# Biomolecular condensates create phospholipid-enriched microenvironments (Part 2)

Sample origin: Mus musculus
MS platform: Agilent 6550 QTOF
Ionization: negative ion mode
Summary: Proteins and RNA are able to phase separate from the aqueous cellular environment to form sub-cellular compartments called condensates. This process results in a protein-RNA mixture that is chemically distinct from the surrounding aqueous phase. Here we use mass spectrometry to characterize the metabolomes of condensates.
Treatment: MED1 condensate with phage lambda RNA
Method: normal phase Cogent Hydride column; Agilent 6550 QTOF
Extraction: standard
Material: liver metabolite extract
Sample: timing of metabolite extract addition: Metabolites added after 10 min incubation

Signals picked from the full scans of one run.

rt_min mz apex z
9.64 343.005 1.1e4 -
9.64 295.889 1.1e4 -
9.66 157.062 3.3e4 -
9.66 313.065 2.7e4 -
9.66 294.091 1.9e4 -
9.66 260.957 1.8e4 -
9.66 373.009 1.6e4 -
9.66 119.035 1.4e4 -
9.66 644.146 1.4e4 -
9.66 324.918 1.4e4 -
9.66 349.920 1.2e4 -
9.71 348.088 2.1e4 -
9.74 274.077 2.2e4 -
9.76 365.065 4.2e4 -
9.76 303.193 3.1e4 -
9.76 659.080 2.5e4 -
9.80 288.066 3.4e4 -
9.82 366.044 4.2e4 -
9.82 205.035 3.9e4 -
9.82 290.106 2.0e4 -
9.84 651.114 4.4e4 -
9.84 635.142 3.3e4 -
9.86 189.041 2.5e4 -
9.86 328.058 2.3e4 -
9.86 661.075 1.4e4 -
9.87 339.047 2.6e4 -
9.87 244.987 1.9e4 -
9.87 247.941 1.9e4 -
9.87 264.074 1.7e4 -
9.89 173.006 3.9e4 -
9.89 293.891 3.5e4 -
9.89 294.890 2.9e4 -
9.89 336.050 2.3e4 -
9.89 361.001 2.3e4 -
9.89 488.028 2.0e4 -
9.89 322.035 1.7e4 -
9.89 157.000 1.6e4 -
9.90 502.929 3.1e4 -
9.90 250.988 2.9e4 -
9.90 176.935 2.9e4 -
